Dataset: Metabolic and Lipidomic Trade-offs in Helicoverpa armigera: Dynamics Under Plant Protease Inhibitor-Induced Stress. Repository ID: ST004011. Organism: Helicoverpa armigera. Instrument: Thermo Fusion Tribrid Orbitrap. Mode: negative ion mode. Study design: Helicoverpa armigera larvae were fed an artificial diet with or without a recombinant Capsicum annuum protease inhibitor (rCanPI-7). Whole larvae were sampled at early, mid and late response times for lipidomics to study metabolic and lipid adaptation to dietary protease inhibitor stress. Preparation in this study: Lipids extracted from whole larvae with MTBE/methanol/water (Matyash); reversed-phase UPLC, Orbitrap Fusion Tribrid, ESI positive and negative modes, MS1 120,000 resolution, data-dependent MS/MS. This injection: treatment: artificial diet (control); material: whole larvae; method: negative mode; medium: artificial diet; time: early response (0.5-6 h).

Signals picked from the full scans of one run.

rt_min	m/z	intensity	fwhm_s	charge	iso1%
7.12	495.2960	1.4e4	11	-	-
7.12	449.1609	1.4e4	9	-	-
7.12	620.4110	1.2e4	7	-	-
7.12	945.5724	1.0e4	9	-	-
7.12	474.2854	1.0e4	37	-	-
7.12	895.5126	9.7e3	7	1	71
7.15	662.4216	7.7e4	11	1	53
7.15	426.1711	5.9e4	14	1	22
7.15	397.1683	4.6e4	16	-	-
7.15	309.1704	4.2e4	71	-	-
7.15	646.4266	3.2e4	9	-	-
7.15	400.1474	2.6e4	9	-	-
7.15	536.3718	2.5e4	12	1	30
7.15	379.1790	2.4e4	12	-	-
7.15	349.2356	2.3e4	20	-	-
7.15	459.1279	2.2e4	9	-	-
7.15	457.1272	1.6e4	9	-	-
7.15	563.5041	1.6e4	9	-	-
7.15	527.3375	1.3e4	41	-	-
7.15	453.1295	1.2e4	7	-	-
7.15	456.1286	1.2e4	9	-	-
7.15	458.1295	1.1e4	7	-	-
7.15	485.2101	1.0e4	18	-	-
7.15	329.1521	9.5e3	9	-	-
7.15	996.5405	9.2e3	9	-	-
7.15	689.1728	8.9e3	27	-	-
7.18	327.2537	3.7e4	28	1	23
7.18	407.1765	2.3e4	14	-	-
7.18	433.3686	1.9e4	7	-	-
7.18	505.3355	1.7e4	30	-	-
7.18	468.1816	1.5e4	12	-	-
7.18	299.9187	1.5e4	43	-	-
7.18	619.4576	1.4e4	44	1	43
7.18	461.3634	1.2e4	43	-	-
7.18	479.3737	9.7e3	12	-	-
7.18	328.1681	8.7e3	27	-	-
7.18	729.4710	8.6e3	43	-	-
7.21	993.5937	7.5e4	11	1	68
7.21	625.3590	5.7e4	28	1	36
7.21	983.5649	3.8e4	11	1	71
7.21	395.2434	3.1e4	14	-	-
7.21	1010.5837	1.5e4	5	-	-
7.21	1107.5706	1.4e4	7	-	-
7.21	615.3299	1.4e4	14	-	-
7.21	575.3732	1.4e4	9	-	-
7.21	469.3447	1.3e4	9	-	-
7.21	410.1763	1.2e4	14	-	-
7.21	432.3605	1.2e4	12	-	-
7.24	751.2693	4.5e4	21	1	41
7.24	819.2569	3.3e4	20	1	37
7.24	887.2440	2.5e4	23	-	-
7.24	537.2784	2.0e4	20	-	-
7.24	955.2310	1.3e4	16	-	-
7.24	605.2656	1.2e4	21	-	-
7.24	525.3347	1.2e4	25	-	-
7.24	463.3427	1.1e4	18	-	-
7.24	571.3305	1.1e4	9	-	-
7.24	564.2972	1.0e4	25	-	-
7.27	683.2820	6.8e4	21	1	36
7.27	840.5393	2.5e4	18	1	48
7.27	752.4867	1.8e4	20	-	-
7.27	675.4951	1.7e4	20	1	33
7.27	673.2531	1.4e4	12	-	-
7.27	627.4239	1.1e4	34	1	62
7.27	741.2407	1.1e4	27	-	-
7.30	371.9006	1.8e4	192	-	-
7.30	479.3371	1.2e4	16	-	-
7.30	837.6278	1.1e4	11	-	-
7.30	440.2231	9.0e3	28	-	-
7.30	511.3189	8.5e3	32	-	-
7.33	457.2261	6.2e4	12	1	21
7.33	723.5946	1.4e4	11	-	-
7.33	756.5182	8.6e3	16	-	-
7.36	651.4955	9.4e3	32	-	-
7.39	695.5227	1.8e4	28	-	-
7.39	473.2208	1.1e4	14	-	-
7.39	423.3476	8.9e3	21	-	-
7.39	341.1454	8.8e3	80	-	-
7.42	559.3070	4.8e4	18	1	35
7.42	627.2944	2.5e4	16	1	36
7.42	695.2818	1.9e4	14	1	29
7.42	341.2693	1.3e4	35	-	-
7.42	897.4895	9.5e3	62	-	-
7.45	825.1070	1.8e4	16	1	36
7.48	905.4730	9.4e3	14	-	-
7.51	837.4849	1.6e4	11	1	50
7.51	711.4602	1.2e4	21	1	38
7.51	730.8164	8.3e3	19	-	-
7.54	718.8551	3.0e4	23	-	-
7.54	721.5370	2.6e4	32	1	58
7.54	537.9000	2.4e4	23	-	-
7.54	769.4987	2.2e4	16	-	-
7.54	860.8469	1.8e4	19	-	-
7.54	834.5501	1.7e4	37	1	53
7.54	746.4978	1.5e4	35	-	-
7.54	850.8180	1.4e4	18	-	-
7.54	435.8934	1.3e4	25	-	-
7.54	876.5600	1.3e4	21	1	55
7.54	788.5079	9.8e3	21	-	-
7.54	808.8333	9.5e3	25	-	-
7.56	792.8596	3.2e4	23	-	-
7.56	496.9485	1.1e4	23	-	-
7.56	929.5784	1.1e4	9	-	-
7.56	784.8279	8.5e3	21	-	-
7.59	772.5142	3.5e4	60	1	52
7.59	782.8307	3.0e4	19	-	-
7.59	786.8429	1.7e4	23	-	-
7.59	697.5388	1.4e4	12	1	55
7.59	428.9611	1.2e4	25	-	-
7.59	772.8018	1.1e4	19	-	-
7.59	313.2746	1.1e4	19	-	-
7.59	776.8142	9.5e3	18	-	-
7.59	918.8053	9.2e3	11	-	-
7.62	481.3355	4.6e4	12	1	30
7.62	367.9061	1.8e4	152	-	-
7.62	571.4366	1.4e4	37	1	44
7.62	677.4769	1.1e4	16	-	-
7.62	637.4318	9.7e3	14	-	-
7.62	564.9362	9.3e3	27	-	-
7.65	687.5057	4.4e4	18	1	49
7.65	977.5991	1.9e4	11	-	-
7.65	685.5409	1.4e4	11	1	45
7.65	567.4627	1.0e4	18	-	-
7.65	931.5935	9.6e3	9	1	85
7.65	574.8483	8.6e3	34	-	-
7.68	723.5532	3.6e4	14	1	42
7.68	863.5852	2.4e4	39	-	-
7.68	775.5331	1.1e4	18	-	-
7.68	628.3208	8.9e3	14	-	-
7.71	945.4873	8.1e4	71	1	49
7.71	737.5211	3.7e4	20	1	44
7.71	970.2509	2.2e4	36	-	-
7.71	683.5257	9.7e3	11	-	-
7.71	745.2280	8.6e3	23	-	-
7.74	901.2603	7.5e4	34	1	38
7.74	1009.6604	5.6e4	12	1	70
7.74	987.6786	4.8e4	11	1	67
7.74	595.2925	4.3e4	18	1	30
7.74	823.2442	3.4e4	30	-	-
7.74	1077.6478	3.0e4	12	1	65
7.74	1145.6354	2.5e4	11	1	62
7.74	759.2687	2.2e4	12	1	42
7.74	494.3164	1.8e4	21	-	-
7.74	646.3012	1.5e4	18	-	-
7.74	663.2802	1.1e4	21	-	-
7.74	961.2168	8.6e3	18	-	-
7.77	619.2819	6.2e4	23	1	32
7.77	687.2693	5.5e4	28	1	34
7.77	578.3131	4.7e4	36	-	-
7.77	553.3203	4.5e4	25	1	31
7.77	755.2568	4.0e4	32	1	38
7.77	691.2814	2.6e4	20	1	38
7.77	493.3087	2.1e4	18	1	33
7.77	1105.2222	2.1e4	34	1	36
7.77	623.2938	1.8e4	18	1	39
7.77	577.2968	1.7e4	21	1	25
7.77	397.3321	1.6e4	16	-	-
7.77	713.2726	1.6e4	21	-	-
7.77	895.2437	1.5e4	28	-	-
7.77	645.2845	1.3e4	25	-	-
7.77	893.2278	1.1e4	30	-	-
7.77	685.2620	1.1e4	20	-	-
7.77	864.5880	1.0e4	12	-	-
7.77	669.4588	9.3e3	16	-	-
7.77	757.3625	9.0e3	18	1	55
7.80	858.5503	6.5e4	21	1	54
7.80	1037.2349	2.9e4	36	1	54
7.80	891.2316	2.4e4	36	-	-
7.80	827.2565	2.2e4	25	1	31
7.80	493.3650	1.4e4	27	-	-
7.80	781.2597	1.2e4	25	-	-
7.80	493.3709	1.1e4	20	-	-
7.80	963.2309	1.0e4	32	-	-
7.80	675.4606	9.2e3	21	-	-
7.80	269.2485	8.6e3	18	-	-
7.83	969.2475	5.7e4	34	-	-
7.86	494.3557	2.9e4	7	1	46
7.86	685.4903	1.9e4	23	1	58
7.86	929.5790	1.7e4	16	1	64
7.86	1082.4653	1.5e4	73	-	-
7.86	1173.2098	1.0e4	37	-	-
7.86	550.3885	9.7e3	23	-	-
7.86	926.5379	9.2e3	12	1	49
7.86	507.3509	9.2e3	25	-	-
7.89	494.3591	3.4e4	23	1	38
7.89	770.4979	2.4e4	30	-	-
7.89	824.2477	1.2e4	41	-	-
7.89	849.2471	1.1e4	27	-	-
7.92	967.5706	8.1e4	14	1	61
7.92	701.4272	4.9e4	14	1	44
7.92	755.5067	4.1e4	25	-	-
7.92	1091.5765	3.7e4	12	1	64
7.92	836.5660	3.1e4	14	1	47
7.92	994.5894	2.0e4	12	1	50
7.92	748.5136	1.5e4	18	1	44
7.92	825.2408	1.2e4	32	-	-
7.92	1045.5865	8.9e3	12	-	-
7.95	589.3891	7.1e4	14	1	32
7.95	826.4665	4.5e4	23	1	54
7.95	579.3603	4.2e4	14	1	27
7.95	752.4871	3.8e4	27	1	42
7.95	711.5054	3.7e4	28	-	-
7.95	579.3171	1.7e4	32	-	-
7.95	569.4781	9.9e3	12	-	-
7.95	714.2893	8.9e3	27	-	-
7.98	607.4582	3.4e4	41	-	-
7.98	703.3667	2.2e4	14	1	45
7.98	978.5302	2.2e4	23	1	61
7.98	959.2189	1.7e4	37	-	-
7.98	1046.5173	1.7e4	18	1	37
7.98	606.3792	1.7e4	12	-	-
7.98	892.2350	1.1e4	37	-	-
7.98	822.4907	1.1e4	34	-	-
7.98	1182.4924	9.0e3	18	-	-
7.98	782.2768	8.5e3	21	-	-
8.01	754.5031	7.3e4	28	-	-
8.01	910.5427	2.9e4	23	1	66
8.01	908.5266	1.5e4	21	-	-
8.01	719.5105	1.3e4	14	1	46
8.01	587.4318	1.2e4	73	-	-
8.01	539.4316	1.2e4	45	1	36
8.01	915.5624	1.1e4	11	-	-
8.01	603.4627	1.1e4	50	1	55
8.01	1114.5040	8.4e3	20	-	-
8.04	1027.2060	1.5e4	45	-	-
8.04	853.4871	1.4e4	18	-	-
8.04	1095.1932	1.0e4	37	1	58
8.07	862.5817	4.7e4	37	-	-
8.07	595.4951	2.5e4	18	1	47
8.07	631.4692	1.8e4	18	1	41
8.07	728.4866	1.7e4	18	1	35
8.07	615.4046	1.5e4	16	-	-
8.07	840.5055	1.2e4	28	-	-
8.07	585.4739	1.1e4	18	-	-
8.07	975.4761	9.1e3	43	-	-
8.10	563.3403	1.5e4	14	1	40
8.10	605.3759	1.1e4	14	-	-
8.13	437.3058	4.7e4	12	1	33
8.16	527.3952	1.3e4	16	-	-
8.19	611.4895	1.3e4	30	-	-
8.19	496.9487	1.0e4	104	-	-
8.22	355.2851	1.6e4	14	-	-
8.22	985.6042	1.0e4	11	-	-
8.22	741.5429	9.4e3	11	-	-
8.25	693.4947	7.6e4	36	-	-
8.25	561.2656	6.9e4	14	1	26
8.25	659.4504	5.8e4	29	1	39
8.25	604.8715	3.6e4	97	-	-
8.25	727.4377	3.3e4	29	-	-
8.25	795.4250	2.0e4	25	1	43
8.25	364.8774	1.5e4	45	-	-
8.25	736.4919	1.4e4	18	-	-
8.25	529.3682	1.2e4	14	2	68
8.28	718.8555	2.5e4	36	-	-
8.28	860.8471	2.4e4	25	-	-
8.28	683.5002	2.4e4	12	1	39
8.28	708.8264	1.3e4	21	-	-
8.28	657.4850	1.3e4	29	-	-
8.28	687.4603	1.2e4	29	-	-
8.28	527.8711	1.1e4	98	-	-
8.28	918.8057	1.1e4	18	-	-
8.28	931.4000	1.1e4	36	-	-
8.28	366.8744	1.0e4	104	-	-
8.28	519.4055	1.0e4	23	-	-
8.28	776.8142	9.9e3	37	-	-
8.28	731.4090	9.7e3	21	-	-
8.31	646.8561	7.6e4	104	-	-
8.31	568.8399	3.2e4	34	-	-
8.31	636.8274	2.3e4	37	-	-
8.31	609.3919	1.7e4	11	1	44
8.31	863.4128	1.6e4	25	1	46
8.31	772.8019	1.4e4	32	-	-
8.31	987.6189	1.1e4	11	1	57
8.31	881.4727	9.6e3	12	-	-
8.31	569.3846	8.8e3	11	-	-
8.34	782.8310	3.3e4	27	1	19
8.34	619.4214	2.8e4	12	1	42
8.34	570.8366	1.8e4	86	-	-
8.34	745.4989	1.6e4	20	-	-
8.34	728.4413	1.4e4	34	-	-
8.34	706.8116	1.4e4	29	-	-
8.34	928.8342	1.4e4	23	-	-
8.34	1033.6253	1.3e4	11	1	66
8.34	653.3912	1.3e4	12	-	-
8.34	595.8585	1.2e4	18	-	-
8.34	443.8970	1.1e4	109	-	-
8.34	395.2776	9.6e3	16	-	-
8.34	808.8336	9.5e3	23	-	-
8.34	583.8837	9.3e3	36	-	-
8.37	713.5208	7.2e4	14	1	38
8.37	714.8435	5.3e4	98	1	16
8.37	580.8651	3.8e4	104	-	-
8.37	694.4980	3.2e4	52	-	-
8.37	771.5146	3.0e4	16	-	-
8.37	469.9125	2.7e4	111	-	-
8.37	537.9001	2.4e4	32	-	-
8.37	850.8182	2.2e4	23	-	-
8.37	839.5019	1.8e4	46	-	-
8.37	640.8390	1.7e4	27	-	-
8.37	526.8556	1.6e4	100	-	-
8.37	713.4761	1.6e4	27	1	48
8.37	786.8431	1.6e4	30	-	-
8.37	663.4218	1.5e4	21	-	-
8.37	1150.4522	1.4e4	46	-	-
8.37	711.4606	1.4e4	25	1	43
8.37	575.4574	1.3e4	39	-	-
8.37	673.8753	1.2e4	27	-	-
8.37	781.5081	1.0e4	14	-	-
8.37	854.8304	9.9e3	32	-	-
8.37	813.4860	9.3e3	12	-	-
8.37	840.7895	8.6e3	18	-	-
8.40	444.8906	4.7e4	104	-	-
8.40	648.8525	2.5e4	98	-	-
8.40	672.8589	2.4e4	104	-	-
8.40	657.8884	2.1e4	97	1	35
8.40	704.8147	1.9e4	27	-	-
8.40	595.4342	1.8e4	36	1	50
8.40	605.8877	1.8e4	39	-	-
8.40	947.4950	1.7e4	84	-	-
8.40	434.8620	1.6e4	59	-	-
8.40	740.8463	1.6e4	98	-	-
8.40	907.4893	1.5e4	14	1	53
8.40	590.9021	1.3e4	93	-	-
8.40	662.8293	1.2e4	34	-	-
8.40	690.7800	9.2e3	75	-	-
8.40	360.9739	9.1e3	52	-	-
8.43	1013.4746	4.4e4	71	1	52
8.43	1081.4620	2.7e4	64	-	-
8.43	401.9251	2.4e4	100	-	-
8.43	432.8648	2.3e4	105	-	-
8.43	594.8425	1.5e4	98	-	-
8.43	911.5673	9.6e3	9	-	-
8.43	526.8760	9.2e3	59	-	-
8.45	238.9315	4.9e4	107	-	-
8.45	376.9033	3.4e4	105	-	-
8.45	807.4721	3.1e4	20	1	55
8.45	296.8900	1.5e4	109	-	-
8.45	523.0889	1.3e4	114	-	-
8.45	691.1889	1.0e4	20	-	-
8.45	553.4473	1.0e4	27	-	-
8.45	458.8788	9.2e3	37	-	-
8.45	521.4208	8.9e3	14	-	-
8.48	428.1868	3.4e4	13	1	26
8.48	308.9159	3.0e4	109	-	-
8.48	627.4395	2.7e4	11	1	52
8.48	400.9090	2.7e4	84	-	-
8.48	473.2823	2.6e4	27	-	-
8.48	317.9510	2.4e4	107	1	33
8.48	609.4736	2.3e4	48	1	50
8.48	659.5254	1.8e4	41	-	-
8.48	240.9285	1.6e4	97	-	-
8.48	329.2696	1.5e4	16	-	-
8.48	583.4580	1.4e4	20	-	-
8.48	409.1923	1.3e4	13	-	-
8.48	746.4990	1.3e4	27	-	-
8.48	805.4561	1.1e4	9	-	-
8.48	555.2136	1.0e4	14	-	-
8.48	487.2264	9.5e3	9	-	-
8.48	629.4558	9.3e3	7	-	-
8.51	399.1841	5.5e4	13	1	15
8.51	721.5260	5.1e4	27	1	56
8.51	710.4844	4.0e4	13	1	44
8.51	809.4882	3.9e4	7	-	-
8.51	666.4532	2.8e4	7	1	47
8.51	645.4849	2.4e4	18	1	46
8.51	708.4691	2.1e4	14	-	-
8.51	807.5239	2.0e4	14	1	77
8.51	1149.4491	2.0e4	64	-	-
8.51	777.4172	1.6e4	9	-	-
8.51	470.1973	1.4e4	9	-	-
8.51	381.1949	1.4e4	9	-	-
8.51	461.1441	1.2e4	9	-	-
8.51	789.5172	1.2e4	20	1	79
8.51	702.4775	1.0e4	29	-	-
8.51	390.8916	1.0e4	73	-	-
8.51	951.4762	9.8e3	21	-	-
8.54	712.5006	6.6e4	20	1	45
8.54	683.4654	5.2e4	21	1	53
8.54	536.8840	4.3e4	104	-	-
8.54	747.5151	3.5e4	11	1	40
8.54	815.5019	2.3e4	14	1	42
8.54	681.4500	2.2e4	14	1	50
8.54	236.1052	1.9e4	38	-	-
8.54	564.4034	1.8e4	18	-	-
8.54	864.5972	1.3e4	21	-	-
8.54	883.4895	1.3e4	25	1	71
8.54	421.3090	1.2e4	13	-	-
8.54	386.9394	1.0e4	102	-	-
8.54	254.9167	9.6e3	46	-	-
8.54	743.5105	9.2e3	11	-	-
8.54	1019.4641	8.6e3	11	-	-
8.57	265.1478	2.6e4	21	-	-
8.57	834.5502	1.5e4	16	1	60
8.57	310.1739	1.0e4	18	-	-
8.57	776.5442	9.9e3	20	-	-
8.60	1000.6150	4.8e4	11	1	68
8.60	926.5242	2.5e4	52	1	35
8.60	829.4872	1.8e4	18	-	-
8.60	309.2797	1.4e4	14	-	-
8.60	1045.4794	1.3e4	25	1	45
